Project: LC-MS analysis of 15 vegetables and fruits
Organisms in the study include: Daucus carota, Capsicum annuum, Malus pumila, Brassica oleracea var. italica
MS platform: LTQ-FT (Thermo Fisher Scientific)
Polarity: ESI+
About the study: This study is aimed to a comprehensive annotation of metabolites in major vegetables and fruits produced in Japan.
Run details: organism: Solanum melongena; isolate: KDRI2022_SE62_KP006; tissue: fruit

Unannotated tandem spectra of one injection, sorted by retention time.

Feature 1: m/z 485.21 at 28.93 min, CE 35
1) 139.91, 2
2) 157.98, 100
3) 165.90, 6
4) 183.89, 2
5) 226.00, 1
6) 283.86, 3
7) 302.09, 14
8) 320.05, 32
9) 323.07, 3
10) 326.81, 1
11) 357.25, 1
12) 364.38, 2
13) 442.20, 1
14) 456.66, 2
15) 467.32, 2
16) 470.80, 2

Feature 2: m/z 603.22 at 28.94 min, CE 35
1) 295.07, 7
2) 296.03, 9
3) 297.13, 6
4) 313.06, 2
5) 314.13, 2
6) 315.15, 2
7) 394.10, 9
8) 395.13, 16
9) 396.17, 19
10) 411.17, 49
11) 412.17, 78
12) 413.19, 100
13) 431.24, 2
14) 471.30, 4
15) 559.19, 6
16) 586.14, 7
17) 587.23, 28
18) 588.20, 9

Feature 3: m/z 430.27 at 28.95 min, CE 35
1) 142.98, 7
2) 170.98, 2
3) 199.07, 7
4) 225.08, 2
5) 231.52, 1
6) 232.14, 17
7) 242.06, 2
8) 270.07, 23
9) 286.13, 6
10) 287.13, 12
11) 288.24, 3
12) 296.09, 1
13) 313.16, 20
14) 339.23, 1
15) 341.13, 100
16) 384.18, 3
17) 411.42, 2
18) 412.15, 14

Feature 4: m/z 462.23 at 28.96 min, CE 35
1) 134.96, 3
2) 165.94, 100
3) 201.06, 1
4) 243.94, 1
5) 296.53, 5
6) 301.13, 2
7) 388.18, 1
8) 418.36, 1
9) 444.12, 4
10) 445.15, 3

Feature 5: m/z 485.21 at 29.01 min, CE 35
1) 139.96, 3
2) 158.02, 100
3) 166.00, 6
4) 284.01, 2
5) 302.01, 19
6) 319.93, 28
7) 467.54, 2
8) 476.33, 1

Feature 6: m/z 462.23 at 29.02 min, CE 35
1) 134.90, 4
2) 166.03, 100
3) 271.18, 1
4) 296.62, 3
5) 444.19, 1

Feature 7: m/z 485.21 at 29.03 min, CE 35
1) 140.07, 4
2) 157.91, 100
3) 159.01, 44
4) 165.98, 21
5) 260.00, 3
6) 285.32, 3
7) 302.09, 12
8) 303.03, 19
9) 319.61, 13
10) 320.30, 15
11) 321.09, 26
12) 379.07, 9
13) 390.34, 3
14) 415.21, 3
15) 450.31, 4
16) 468.25, 16
17) 469.76, 10
18) 476.84, 9

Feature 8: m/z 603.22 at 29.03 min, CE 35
1) 295.09, 7
2) 296.05, 7
3) 297.13, 8
4) 303.30, 3
5) 314.08, 2
6) 394.18, 9
7) 395.17, 10
8) 396.25, 21
9) 411.24, 42
10) 412.23, 72
11) 413.28, 100
12) 431.23, 2
13) 471.27, 11
14) 558.57, 2
15) 559.34, 5
16) 586.32, 11
17) 587.22, 29
18) 588.29, 11

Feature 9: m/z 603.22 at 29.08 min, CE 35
1) 295.09, 8
2) 394.14, 22
3) 411.17, 100
4) 429.10, 1
5) 557.19, 3
6) 585.19, 17
7) 586.25, 5

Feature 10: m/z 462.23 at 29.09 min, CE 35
1) 134.89, 3
2) 165.97, 100
3) 252.97, 1
4) 296.75, 4
5) 417.30, 2
6) 444.24, 1

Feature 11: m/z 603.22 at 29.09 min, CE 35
1) 295.10, 8
2) 296.03, 7
3) 394.15, 18
4) 395.28, 21
5) 411.18, 69
6) 412.19, 100
7) 430.20, 1
8) 470.35, 5
9) 557.41, 2
10) 558.26, 4
11) 585.25, 7
12) 586.21, 22
13) 587.26, 8

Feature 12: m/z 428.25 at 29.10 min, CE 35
1) 169.10, 2
2) 196.98, 5
3) 240.11, 1
4) 286.10, 100
5) 310.98, 3
6) 339.07, 29
7) 410.29, 6

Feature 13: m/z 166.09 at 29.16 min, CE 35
1) 119.90, 100
2) 148.91, 5

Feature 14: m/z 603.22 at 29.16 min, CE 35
1) 295.06, 10
2) 313.11, 1
3) 394.21, 22
4) 411.17, 100
5) 429.27, 2
6) 557.26, 3
7) 585.18, 15
8) 586.30, 5

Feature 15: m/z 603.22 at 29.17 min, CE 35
1) 295.08, 7
2) 296.13, 8
3) 313.07, 1
4) 314.12, 1
5) 394.20, 13
6) 395.26, 20
7) 411.17, 55
8) 412.19, 100
9) 430.20, 1
10) 470.30, 1
11) 557.44, 1
12) 558.31, 4
13) 569.27, 1
14) 585.23, 4
15) 586.21, 19
16) 587.28, 7

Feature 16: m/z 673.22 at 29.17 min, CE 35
1) 374.16, 100
2) 456.30, 80
3) 457.30, 22
4) 485.04, 23
5) 508.03, 28
6) 520.41, 55
7) 543.45, 22
8) 584.58, 36
9) 590.23, 20
10) 612.87, 22
11) 614.25, 22
12) 625.32, 22
13) 627.30, 27
14) 639.88, 58
15) 641.27, 26
16) 655.39, 61
17) 656.29, 32
18) 664.10, 65

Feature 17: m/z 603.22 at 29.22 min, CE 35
1) 295.07, 12
2) 313.05, 2
3) 394.24, 20
4) 411.15, 100
5) 429.18, 1
6) 557.24, 3
7) 585.16, 12
8) 586.18, 5

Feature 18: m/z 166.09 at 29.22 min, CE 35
1) 119.93, 100
2) 148.87, 5

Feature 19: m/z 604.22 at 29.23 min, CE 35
1) 295.04, 8
2) 296.04, 8
3) 313.03, 1
4) 314.10, 1
5) 394.15, 13
6) 395.18, 20
7) 411.17, 53
8) 412.19, 100
9) 430.32, 2
10) 558.33, 3
11) 585.26, 4
12) 586.21, 18
13) 587.28, 7

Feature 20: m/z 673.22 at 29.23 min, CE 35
1) 374.29, 83
2) 448.13, 23
3) 481.18, 20
4) 507.47, 38
5) 508.26, 25
6) 558.88, 26
7) 584.46, 40
8) 620.67, 43
9) 624.92, 37
10) 627.27, 100
11) 628.63, 80
12) 648.31, 29
13) 654.74, 79
14) 655.47, 82
15) 656.33, 39
16) 659.00, 27
17) 663.64, 78
18) 664.42, 62

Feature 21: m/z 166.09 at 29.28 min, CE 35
1) 119.87, 100
2) 148.87, 5

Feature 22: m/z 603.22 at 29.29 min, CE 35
1) 295.09, 7
2) 296.07, 7
3) 297.06, 7
4) 312.97, 1
5) 314.18, 2
6) 315.13, 2
7) 394.16, 9
8) 395.19, 12
9) 396.17, 20
10) 411.20, 37
11) 412.20, 61
12) 413.20, 100
13) 431.26, 2
14) 559.18, 5
15) 587.12, 28
16) 588.28, 8

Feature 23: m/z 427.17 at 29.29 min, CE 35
1) 158.07, 1
2) 166.02, 2
3) 176.06, 2
4) 202.10, 1
5) 262.02, 100
6) 380.99, 1
7) 408.93, 1
8) 417.91, 9
9) 418.78, 1

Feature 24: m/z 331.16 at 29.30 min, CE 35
1) 119.99, 9
2) 165.94, 100
3) 169.02, 1
4) 175.09, 2
5) 210.98, 2
6) 212.99, 1
7) 241.95, 1
8) 256.11, 2
9) 312.15, 2
10) 313.18, 9
11) 314.11, 4
12) 322.05, 2
13) 324.66, 1

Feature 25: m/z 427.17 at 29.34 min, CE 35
1) 130.00, 1
2) 158.03, 1
3) 166.01, 1
4) 176.02, 2
5) 201.97, 2
6) 262.08, 100
7) 330.23, 2
8) 417.83, 6
9) 418.70, 1

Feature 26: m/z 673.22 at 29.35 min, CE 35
1) 352.37, 14
2) 369.31, 18
3) 374.13, 100
4) 452.27, 13
5) 469.10, 16
6) 485.14, 15
7) 499.37, 18
8) 503.13, 27
9) 508.17, 29
10) 526.10, 24
11) 557.65, 13
12) 605.91, 43
13) 619.39, 13
14) 626.92, 49
15) 654.71, 14
16) 655.44, 29
17) 660.62, 18
18) 664.09, 30

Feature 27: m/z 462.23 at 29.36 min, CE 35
1) 134.94, 3
2) 135.90, 2
3) 149.03, 1
4) 165.95, 100
5) 166.94, 60
6) 225.10, 8
7) 243.12, 8
8) 253.03, 61
9) 271.12, 60
10) 296.80, 1
11) 297.65, 2
12) 311.91, 1
13) 348.28, 1
14) 399.29, 2
15) 417.14, 11
16) 427.29, 4
17) 445.13, 46
18) 446.11, 2

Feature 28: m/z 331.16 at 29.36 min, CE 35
1) 119.94, 7
2) 166.00, 100
3) 168.96, 3
4) 175.09, 3
5) 199.06, 2
6) 213.95, 1
7) 242.11, 1
8) 254.96, 1
9) 312.48, 2
10) 313.17, 15
11) 314.15, 8
12) 321.98, 4
13) 323.00, 1

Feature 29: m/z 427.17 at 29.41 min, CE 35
1) 165.94, 2
2) 176.04, 2
3) 202.10, 2
4) 262.03, 100
5) 330.78, 3
6) 365.18, 1
7) 383.44, 1
8) 403.41, 1
9) 409.28, 2
10) 418.07, 11
11) 418.82, 4

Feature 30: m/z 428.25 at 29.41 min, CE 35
1) 168.99, 2
2) 197.03, 6
3) 240.03, 1
4) 262.04, 5
5) 263.06, 6
6) 286.13, 100
7) 311.04, 3
8) 339.04, 28
9) 410.30, 6

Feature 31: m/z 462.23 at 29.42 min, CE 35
1) 134.76, 2
2) 165.96, 100
3) 166.97, 54
4) 197.13, 1
5) 225.08, 8
6) 227.02, 1
7) 243.10, 6
8) 253.02, 75
9) 271.03, 95
10) 289.13, 1
11) 297.75, 1
12) 399.20, 1
13) 417.18, 13
14) 427.18, 6
15) 445.14, 66
16) 446.30, 3

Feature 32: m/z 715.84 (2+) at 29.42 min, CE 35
1) 526.33, 13
2) 546.28, 11
3) 592.96, 13
4) 624.80, 18
5) 628.26, 12
6) 633.62, 46
7) 642.47, 100
8) 647.22, 18
9) 655.30, 13
10) 698.61, 19
11) 784.40, 19
12) 885.40, 15
13) 905.30, 18
14) 1041.42, 11
15) 1070.45, 17
16) 1184.44, 17
17) 1188.43, 82
18) 1189.46, 37

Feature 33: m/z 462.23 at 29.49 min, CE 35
1) 134.88, 1
2) 165.90, 100
3) 296.74, 1

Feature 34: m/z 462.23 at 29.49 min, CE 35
1) 135.02, 1
2) 165.96, 76
3) 166.93, 39
4) 197.18, 1
5) 225.08, 9
6) 227.12, 1
7) 243.05, 8
8) 253.05, 88
9) 271.07, 100
10) 289.14, 2
11) 296.65, 2
12) 399.22, 3
13) 417.24, 13
14) 427.17, 7
15) 445.19, 60
16) 454.49, 1

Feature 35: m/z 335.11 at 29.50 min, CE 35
1) 195.02, 48
2) 202.08, 14
3) 208.55, 14
4) 244.12, 30
5) 275.40, 12
6) 283.62, 14
7) 288.67, 16
8) 292.27, 12
9) 297.53, 40
10) 298.46, 17
11) 299.22, 14
12) 312.56, 32
13) 316.14, 30
14) 317.16, 100
15) 318.29, 38
16) 323.11, 18
17) 325.89, 26
18) 328.72, 74

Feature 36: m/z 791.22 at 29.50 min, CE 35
1) 321.02, 42
2) 363.74, 13
3) 374.94, 13
4) 391.19, 20
5) 467.10, 16
6) 482.99, 39
7) 494.29, 21
8) 571.20, 35
9) 629.13, 26
10) 639.18, 46
11) 645.03, 56
12) 684.24, 25
13) 695.21, 13
14) 697.70, 26
15) 735.29, 16
16) 743.57, 16
17) 772.34, 18
18) 773.44, 100

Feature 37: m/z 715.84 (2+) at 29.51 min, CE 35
1) 526.32, 22
2) 584.36, 17
3) 619.78, 18
4) 625.01, 31
5) 628.24, 16
6) 629.03, 17
7) 633.65, 82
8) 634.42, 15
9) 642.46, 100
10) 698.46, 27
11) 706.96, 20
12) 885.43, 15
13) 905.23, 15
14) 1041.40, 22
15) 1070.41, 28
16) 1184.36, 25
17) 1188.45, 91
18) 1189.34, 54

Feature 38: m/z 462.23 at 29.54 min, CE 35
1) 134.91, 1
2) 165.99, 100
3) 417.13, 3

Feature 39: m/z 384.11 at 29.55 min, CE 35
1) 222.11, 12
2) 252.05, 100

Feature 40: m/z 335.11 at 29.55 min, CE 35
1) 194.99, 22
2) 203.08, 13
3) 244.44, 10
4) 245.10, 20
5) 253.11, 10
6) 289.06, 21
7) 292.48, 10
8) 297.63, 9
9) 299.19, 11
10) 301.29, 9
11) 307.30, 15
12) 312.44, 25
13) 317.02, 100
14) 322.90, 20
15) 325.81, 53
16) 326.80, 13
17) 328.72, 55
18) 335.28, 13

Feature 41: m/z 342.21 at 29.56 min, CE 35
1) 116.92, 12
2) 134.90, 100
3) 165.88, 2
4) 180.08, 5
5) 188.17, 1
6) 205.06, 2
7) 256.15, 2
8) 258.93, 1
9) 296.19, 7
10) 296.92, 13
11) 304.01, 2
12) 324.17, 26
13) 325.25, 2
14) 327.61, 2
15) 329.61, 2
16) 332.60, 2
17) 333.47, 4
18) 335.92, 4

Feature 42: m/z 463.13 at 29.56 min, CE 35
1) 134.88, 1
2) 165.96, 40
3) 167.04, 8
4) 196.99, 1
5) 198.05, 1
6) 225.08, 10
7) 226.09, 1
8) 227.08, 2
9) 243.05, 9
10) 252.97, 85
11) 271.06, 100
12) 289.12, 1
13) 296.76, 2
14) 329.93, 1
15) 399.21, 2
16) 417.21, 13
17) 427.11, 5
18) 445.11, 66

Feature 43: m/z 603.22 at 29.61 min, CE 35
1) 295.05, 8
2) 313.03, 3
3) 394.13, 21
4) 411.13, 100
5) 429.21, 1
6) 557.26, 4
7) 585.19, 14
8) 586.27, 4
9) 593.85, 1

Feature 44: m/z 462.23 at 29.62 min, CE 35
1) 135.07, 1
2) 166.00, 100
3) 247.48, 2
4) 252.98, 2
5) 271.06, 3
6) 296.42, 2
7) 297.12, 3
8) 329.93, 5
9) 363.31, 6
10) 366.19, 2
11) 387.17, 2
12) 397.15, 1
13) 397.90, 1
14) 398.99, 2
15) 417.23, 5
16) 444.06, 5
17) 444.92, 2
18) 453.51, 4

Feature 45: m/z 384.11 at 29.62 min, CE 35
1) 222.12, 9
2) 252.01, 100

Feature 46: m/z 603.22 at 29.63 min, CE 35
1) 295.12, 6
2) 296.13, 6
3) 314.18, 1
4) 394.15, 10
5) 395.15, 15
6) 411.17, 33
7) 412.18, 100
8) 470.08, 1
9) 558.23, 4
10) 586.03, 26
11) 587.21, 8
12) 592.85, 1

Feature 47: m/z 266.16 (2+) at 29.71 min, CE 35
1) 184.05, 1
2) 222.10, 16
3) 223.21, 1
4) 257.69, 100
5) 293.18, 1
6) 310.17, 14
7) 311.23, 2

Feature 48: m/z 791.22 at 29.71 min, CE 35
1) 295.24, 20
2) 321.04, 63
3) 438.85, 12
4) 441.24, 12
5) 448.98, 14
6) 467.16, 40
7) 482.92, 100
8) 507.15, 15
9) 531.34, 30
10) 532.51, 11
11) 628.28, 31
12) 629.22, 16
13) 644.79, 92
14) 660.18, 28
15) 702.60, 12
16) 726.65, 25
17) 772.19, 26
18) 773.29, 72

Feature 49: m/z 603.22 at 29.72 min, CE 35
1) 295.03, 8
2) 313.15, 2
3) 393.69, 4
4) 394.31, 17
5) 411.15, 100
6) 429.20, 1
7) 497.04, 1
8) 506.55, 1
9) 515.14, 1
10) 557.30, 2
11) 585.20, 17
12) 586.30, 5

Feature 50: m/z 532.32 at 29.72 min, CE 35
1) 164.95, 3
2) 221.24, 2
3) 222.12, 31
4) 223.09, 9
5) 293.19, 100
6) 294.19, 41
7) 367.23, 2
8) 513.30, 6
9) 514.35, 9
10) 515.40, 1

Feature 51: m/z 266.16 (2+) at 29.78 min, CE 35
1) 122.88, 1
2) 184.14, 2
3) 222.09, 17
4) 223.04, 1
5) 257.67, 100
6) 293.15, 2
7) 310.19, 14
8) 311.27, 2
9) 367.33, 1

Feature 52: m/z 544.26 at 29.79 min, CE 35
1) 169.11, 6
2) 196.98, 10
3) 286.14, 100
4) 338.20, 1
5) 409.21, 6
6) 437.04, 80
7) 455.12, 12
8) 508.14, 12
9) 526.13, 98

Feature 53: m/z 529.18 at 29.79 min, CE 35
1) 274.17, 2
2) 278.16, 1
3) 302.10, 3
4) 320.07, 100
5) 337.09, 18
6) 338.07, 4
7) 483.20, 1
8) 494.18, 1
9) 511.14, 12
10) 512.10, 5

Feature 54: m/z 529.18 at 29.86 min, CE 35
1) 274.08, 1
2) 302.08, 3
3) 308.11, 1
4) 320.06, 100
5) 337.09, 21
6) 338.19, 4
7) 483.25, 2
8) 511.14, 12
9) 512.08, 5

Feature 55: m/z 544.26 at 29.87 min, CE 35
1) 169.10, 4
2) 197.06, 8
3) 245.20, 2
4) 286.15, 100
5) 338.13, 2
6) 409.14, 7
7) 437.08, 79
8) 455.19, 13
9) 508.22, 10
10) 526.11, 97

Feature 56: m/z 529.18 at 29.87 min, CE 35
1) 274.08, 1
2) 275.11, 2
3) 278.14, 1
4) 293.16, 2
5) 302.06, 2
6) 303.19, 3
7) 320.18, 68
8) 321.12, 100
9) 337.03, 10
10) 338.07, 25
11) 339.08, 5
12) 439.42, 2
13) 484.22, 2
14) 495.16, 1
15) 511.32, 4
16) 512.17, 19
17) 513.10, 10

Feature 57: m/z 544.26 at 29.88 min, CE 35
1) 169.11, 4
2) 196.98, 7
3) 245.14, 3
4) 286.14, 81
5) 287.23, 17
6) 293.14, 1
7) 307.17, 1
8) 338.15, 1
9) 409.10, 5
10) 410.15, 2
11) 437.06, 52
12) 438.09, 23
13) 455.15, 10
14) 456.22, 3
15) 508.14, 6
16) 509.15, 3
17) 526.13, 100
18) 527.16, 34

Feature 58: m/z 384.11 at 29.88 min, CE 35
1) 135.98, 1
2) 222.06, 34
3) 252.00, 100

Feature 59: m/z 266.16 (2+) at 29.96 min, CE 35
1) 222.09, 17
2) 223.12, 2
3) 257.65, 100
4) 293.23, 1
5) 310.21, 14
6) 311.30, 1
7) 367.26, 1

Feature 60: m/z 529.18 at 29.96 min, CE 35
1) 274.19, 2
2) 278.21, 1
3) 302.12, 3
4) 308.19, 1
5) 320.08, 100
6) 337.09, 17
7) 338.14, 4
8) 483.27, 1
9) 511.14, 12
10) 512.19, 5

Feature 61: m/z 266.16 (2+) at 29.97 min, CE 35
1) 184.22, 1
2) 222.07, 16
3) 223.09, 2
4) 257.75, 100
5) 258.64, 2
6) 293.25, 1
7) 310.23, 14
8) 311.19, 3

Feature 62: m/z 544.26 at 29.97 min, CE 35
1) 169.00, 5
2) 197.09, 8
3) 245.17, 5
4) 286.10, 100
5) 409.05, 7
6) 437.03, 75
7) 455.10, 12
8) 508.22, 9
9) 526.22, 89

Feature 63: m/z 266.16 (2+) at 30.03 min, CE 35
1) 184.07, 1
2) 222.08, 16
3) 223.10, 2
4) 257.75, 100
5) 258.67, 1
6) 293.18, 1
7) 310.18, 14
8) 311.23, 2

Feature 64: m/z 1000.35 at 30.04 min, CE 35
1) 284.18, 3
2) 302.18, 11
3) 320.08, 11
4) 321.06, 7
5) 338.14, 100
6) 339.07, 19
7) 464.84, 3
8) 496.12, 4
9) 500.06, 6
10) 500.67, 5
11) 658.28, 8
12) 676.09, 6
13) 802.19, 7
14) 820.24, 9
15) 824.19, 3
16) 838.22, 40
17) 964.43, 3
18) 982.19, 41

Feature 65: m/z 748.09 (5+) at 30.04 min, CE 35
1) 708.91, 37
2) 721.77, 54
3) 724.46, 36
4) 727.38, 87
5) 728.91, 35
6) 731.12, 43
7) 737.85, 100
8) 863.63, 52
9) 876.90, 34
10) 881.14, 69
11) 881.85, 34
12) 885.87, 49
13) 892.67, 41
14) 901.09, 51
15) 902.08, 65
16) 906.40, 65
17) 908.89, 49
18) 910.69, 83

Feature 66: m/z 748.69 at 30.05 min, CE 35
1) 705.21, 15
2) 708.68, 15
3) 718.40, 20
4) 721.90, 58
5) 722.84, 18
6) 723.94, 26
7) 725.02, 22
8) 727.51, 64
9) 728.59, 27
10) 730.29, 23
11) 731.17, 57
12) 733.16, 17
13) 734.34, 24
14) 735.61, 35
15) 736.49, 36
16) 737.89, 100
17) 739.42, 23
18) 741.20, 15

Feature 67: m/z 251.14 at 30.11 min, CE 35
1) 71.90, 2
2) 88.98, 13
3) 113.94, 7
4) 114.88, 3
5) 137.94, 3
6) 162.99, 7
7) 192.08, 7
8) 234.08, 100

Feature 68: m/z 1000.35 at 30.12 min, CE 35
1) 302.04, 12
2) 320.06, 13
3) 321.18, 5
4) 338.13, 100
5) 339.10, 15
6) 477.92, 3
7) 500.33, 11
8) 500.97, 10
9) 514.20, 6
10) 556.00, 4
11) 658.21, 5
12) 676.30, 9
13) 820.20, 21
14) 824.30, 4
15) 838.05, 37
16) 884.13, 4
17) 964.48, 7
18) 982.17, 53

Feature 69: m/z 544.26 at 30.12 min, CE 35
1) 169.11, 4
2) 197.03, 8
3) 198.08, 1
4) 245.12, 3
5) 286.13, 78
6) 287.19, 20
7) 307.32, 2
8) 338.17, 2
9) 409.04, 4
10) 410.17, 2
11) 437.08, 58
12) 438.11, 22
13) 455.15, 9
14) 456.14, 3
15) 508.12, 6
16) 509.23, 4
17) 526.14, 100
18) 527.12, 40

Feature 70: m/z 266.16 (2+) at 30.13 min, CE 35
1) 184.28, 2
2) 222.02, 16
3) 223.16, 2
4) 257.77, 100
5) 258.65, 2
6) 293.11, 2
7) 310.20, 13
8) 311.28, 2

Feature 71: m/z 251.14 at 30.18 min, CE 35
1) 71.92, 3
2) 88.91, 13
3) 113.93, 7
4) 114.94, 3
5) 137.96, 2
6) 162.92, 7
7) 192.11, 8
8) 234.10, 100

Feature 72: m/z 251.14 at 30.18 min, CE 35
1) 71.90, 1
2) 72.95, 1
3) 88.90, 8
4) 89.98, 5
5) 113.89, 4
6) 114.91, 5
7) 115.96, 1
8) 137.91, 1
9) 138.98, 1
10) 162.91, 3
11) 163.93, 4
12) 191.99, 2
13) 193.04, 7
14) 235.02, 100

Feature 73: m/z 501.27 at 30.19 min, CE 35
1) 143.15, 3
2) 162.81, 2
3) 234.16, 12
4) 251.15, 100
5) 251.99, 1
6) 275.27, 1
7) 285.20, 2
8) 290.35, 2
9) 303.45, 2
10) 325.13, 1
11) 339.20, 2
12) 383.56, 1
13) 388.27, 2
14) 427.07, 2
15) 432.37, 2
16) 470.45, 1
17) 483.25, 6
18) 483.97, 1

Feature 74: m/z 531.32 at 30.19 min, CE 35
1) 165.01, 2
2) 222.02, 29
3) 293.19, 100
4) 367.33, 1
5) 513.34, 10
6) 514.29, 1
